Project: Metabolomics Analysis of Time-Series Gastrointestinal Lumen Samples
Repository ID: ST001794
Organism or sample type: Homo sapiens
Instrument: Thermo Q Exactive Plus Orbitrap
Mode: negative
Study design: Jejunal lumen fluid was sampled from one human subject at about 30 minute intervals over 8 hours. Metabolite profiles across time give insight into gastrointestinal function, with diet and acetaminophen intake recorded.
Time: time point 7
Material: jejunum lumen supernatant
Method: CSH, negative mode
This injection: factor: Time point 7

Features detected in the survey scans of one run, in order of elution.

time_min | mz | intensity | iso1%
4.12 | 287.9104 | 1.3e5 | -
4.13 | 292.8904 | 2.4e5 | -
4.13 | 793.5452 | 1.6e5 | -
4.13 | 292.9448 | 1.4e5 | -
4.13 | 426.9321 | 1.0e5 | -
4.14 | 414.8858 | 1.5e5 | -
4.14 | 290.9037 | 9.3e4 | -
4.14 | 210.9303 | 4.6e5 | -
4.14 | 234.9196 | 3.1e5 | -
4.14 | 135.0342 | 2.7e5 | -
4.15 | 116.9708 | 1.5e5 | -
4.16 | 212.1025 | 1.4e5 | -
4.16 | 564.4014 | 2.2e5 | 47
4.16 | 215.0809 | 7.2e4 | -
4.17 | 286.9108 | 5.4e5 | -
4.18 | 288.9077 | 3.1e5 | -
4.18 | 859.5315 | 1.2e5 | -
4.18 | 215.0806 | 8.5e4 | -
4.19 | 370.8672 | 1.3e5 | -
4.19 | 336.9630 | 1.1e5 | -
4.19 | 733.5492 | 9.7e4 | -
4.20 | 746.5403 | 3.8e5 | 64
4.20 | 686.5190 | 3.6e5 | 37
4.21 | 211.2254 | 2.6e5 | -
4.21 | 793.5457 | 1.7e5 | -
4.21 | 767.5296 | 1.4e5 | -
4.22 | 828.5604 | 4.1e5 | 49
4.22 | 209.0033 | 1.2e5 | -
4.23 | 227.2006 | 1.0e5 | -
4.23 | 116.0238 | 1.1e5 | -
4.23 | 284.9895 | 1.1e5 | -
4.23 | 364.8879 | 1.1e5 | -
4.23 | 330.9987 | 1.1e5 | -
4.24 | 613.4233 | 2.6e5 | -
4.24 | 615.4200 | 1.4e5 | -
4.24 | 201.0241 | 1.0e5 | -
4.25 | 135.0341 | 2.1e5 | -
4.25 | 637.4664 | 1.4e5 | -
4.25 | 213.0229 | 9.2e4 | -
4.26 | 213.0200 | 1.6e5 | -
4.26 | 268.9002 | 1.2e5 | -
4.27 | 212.0482 | 1.5e5 | -
4.27 | 156.9794 | 9.9e4 | -
4.28 | 212.9272 | 2.6e5 | -
4.28 | 344.9293 | 1.2e5 | -
4.28 | 291.0065 | 1.9e5 | -
4.28 | 171.1013 | 1.3e5 | -
4.28 | 382.9139 | 1.2e5 | -
4.28 | 744.5447 | 1.1e5 | -
4.29 | 175.9516 | 1.1e5 | -
4.29 | 297.1519 | 1.0e5 | -
4.30 | 135.0342 | 2.1e5 | -
4.30 | 358.9448 | 1.3e5 | -
4.30 | 199.1692 | 4.3e5 | -
4.30 | 393.2832 | 1.8e5 | -
4.30 | 508.3479 | 1.8e5 | -
4.30 | 473.3838 | 8.0e4 | -
4.31 | 449.3110 | 7.5e5 | 31
4.31 | 559.4003 | 4.4e5 | -
4.31 | 439.2821 | 4.1e5 | 43
4.31 | 493.3456 | 3.0e5 | -
4.31 | 545.3849 | 2.8e5 | -
4.31 | 419.3183 | 2.3e5 | -
4.31 | 445.3524 | 2.3e5 | -
4.31 | 370.2425 | 1.7e5 | -
4.31 | 344.1343 | 1.6e5 | -
4.31 | 403.3053 | 1.5e5 | -
4.31 | 501.3780 | 1.4e5 | -
4.31 | 465.3253 | 1.3e5 | -
4.31 | 409.3097 | 1.2e5 | -
4.31 | 211.0660 | 1.0e5 | -
4.31 | 391.2732 | 8.1e4 | -
4.32 | 378.2746 | 2.7e5 | -
4.32 | 507.3725 | 2.0e5 | -
4.32 | 334.1056 | 1.1e5 | -
4.32 | 433.3337 | 2.5e5 | 22
4.32 | 373.0091 | 1.4e5 | -
4.32 | 648.3682 | 1.4e5 | -
4.32 | 156.9958 | 1.3e5 | -
4.33 | 197.0473 | 1.6e5 | -
4.33 | 298.1289 | 1.3e5 | -
4.33 | 215.0811 | 1.3e5 | -
4.34 | 211.2255 | 2.2e5 | -
4.34 | 137.0259 | 2.0e5 | -
4.34 | 118.0282 | 1.7e5 | -
4.35 | 730.5458 | 6.2e5 | 44
4.35 | 790.5671 | 3.9e5 | 53
4.35 | 141.0123 | 1.1e5 | -
4.36 | 381.3723 | 4.6e5 | 26
4.36 | 118.9679 | 9.8e4 | -
4.36 | 215.0813 | 1.0e5 | -
4.38 | 212.0468 | 1.7e5 | -
4.38 | 212.1035 | 1.5e5 | -
4.39 | 146.9644 | 9.4e4 | -
4.40 | 310.9011 | 2.1e5 | -
4.41 | 135.0342 | 2.3e5 | -
4.41 | 819.5278 | 1.7e5 | 61
4.42 | 139.0054 | 3.9e5 | -
4.42 | 421.3288 | 2.1e5 | -
4.42 | 435.3132 | 1.7e5 | -
4.42 | 809.5162 | 1.0e5 | -
4.43 | 477.3573 | 3.4e5 | -
4.43 | 453.3124 | 4.1e5 | 31
4.43 | 463.3421 | 3.0e5 | -
4.45 | 365.3411 | 3.2e5 | 19
4.45 | 137.0258 | 1.2e5 | -
4.45 | 215.0812 | 7.7e4 | -
4.45 | 366.9923 | 1.0e5 | -
4.46 | 393.2942 | 1.3e5 | -
4.46 | 242.9844 | 8.5e4 | -
4.47 | 209.9334 | 1.0e5 | -
4.47 | 358.9940 | 1.1e5 | -
4.48 | 835.5326 | 7.1e5 | 46
4.48 | 137.0258 | 1.2e5 | -
4.48 | 736.5114 | 1.2e5 | -
4.50 | 450.3133 | 1.1e5 | -
4.50 | 216.0759 | 9.9e4 | -
4.51 | 135.0338 | 2.2e5 | -
4.51 | 409.2430 | 8.6e4 | -
4.51 | 393.2833 | 1.7e5 | -
4.51 | 854.5588 | 1.4e5 | -
4.51 | 157.0854 | 1.1e5 | -
4.52 | 758.5407 | 2.6e5 | 44
4.53 | 775.5297 | 1.7e5 | 59
4.53 | 213.1317 | 1.4e5 | -
4.55 | 171.1376 | 1.7e5 | -
4.55 | 115.9191 | 1.0e5 | -
4.55 | 269.2476 | 9.9e4 | -
4.55 | 287.9104 | 9.2e4 | -
4.55 | 885.5479 | 8.8e4 | -
4.56 | 370.2427 | 1.5e5 | -
4.56 | 394.2615 | 1.4e5 | -
4.56 | 334.1056 | 8.5e4 | -
4.56 | 116.0238 | 9.0e4 | -
4.57 | 143.0196 | 1.1e5 | -
4.58 | 215.0809 | 1.1e5 | -
4.58 | 201.0242 | 9.9e4 | -
4.58 | 135.0342 | 2.3e5 | -
4.59 | 116.9269 | 1.5e5 | -
4.59 | 226.0535 | 9.1e4 | -
4.60 | 718.5375 | 2.6e5 | 56
4.60 | 137.0258 | 1.5e5 | -
4.60 | 240.9444 | 9.8e4 | -
4.62 | 212.0993 | 2.9e5 | -
4.62 | 861.5480 | 2.9e5 | 36
4.62 | 560.4429 | 3.5e5 | 33
4.62 | 768.5374 | 1.0e5 | -
4.63 | 142.0395 | 1.1e5 | -
4.65 | 157.0143 | 9.9e4 | -
4.65 | 276.9905 | 9.6e4 | -
4.65 | 212.0449 | 1.4e5 | -
4.66 | 353.3413 | 1.6e5 | -
4.66 | 213.0209 | 1.5e5 | -
4.66 | 291.0065 | 1.6e5 | -
4.67 | 744.5533 | 2.8e5 | 58
4.67 | 268.9003 | 1.2e5 | -
4.68 | 775.5948 | 1.5e5 | -
4.68 | 364.8880 | 1.0e5 | -
4.68 | 211.2257 | 2.2e5 | -
4.68 | 299.0050 | 1.1e5 | -
4.69 | 393.2939 | 1.6e5 | -
4.69 | 196.0237 | 1.1e5 | -
4.69 | 135.0342 | 2.5e5 | -
4.69 | 215.0809 | 7.8e4 | -
4.70 | 288.9077 | 3.0e5 | -
4.70 | 382.9140 | 1.3e5 | -
4.70 | 236.9703 | 1.1e5 | -
4.71 | 445.3524 | 1.5e5 | -
4.72 | 213.0155 | 7.7e4 | -
4.72 | 240.9445 | 1.0e5 | -
4.72 | 409.2434 | 1.0e5 | -
4.73 | 604.4698 | 4.3e5 | 37
4.73 | 846.6326 | 1.7e5 | -
4.73 | 568.4927 | 1.6e5 | -
4.73 | 175.9517 | 1.0e5 | -
4.73 | 137.0259 | 1.6e5 | -
4.73 | 213.1357 | 1.5e5 | -
4.73 | 212.0482 | 2.0e5 | -
4.74 | 732.5172 | 3.0e5 | 45
4.74 | 213.0212 | 1.4e5 | -
4.74 | 756.5609 | 1.3e5 | -
4.76 | 264.0156 | 1.0e5 | -
4.77 | 483.3259 | 3.0e5 | 21
4.77 | 394.2612 | 1.6e5 | -
4.77 | 760.5556 | 1.3e5 | -
4.78 | 774.5720 | 6.3e5 | 52
4.78 | 714.5508 | 5.2e5 | 47
4.78 | 482.3315 | 2.1e5 | -
4.79 | 212.0515 | 3.1e5 | -
4.79 | 215.0812 | 8.4e4 | -
4.80 | 761.5808 | 4.3e5 | 52
4.81 | 334.1055 | 1.1e5 | -
4.81 | 299.9935 | 7.9e4 | -
4.82 | 445.2201 | 3.0e5 | 29
4.82 | 292.9449 | 1.3e5 | -
4.82 | 135.0341 | 2.7e5 | -
4.83 | 508.3475 | 1.7e5 | -
4.84 | 648.3696 | 1.1e5 | -
4.85 | 213.1323 | 1.5e5 | -
4.85 | 137.0258 | 1.4e5 | -
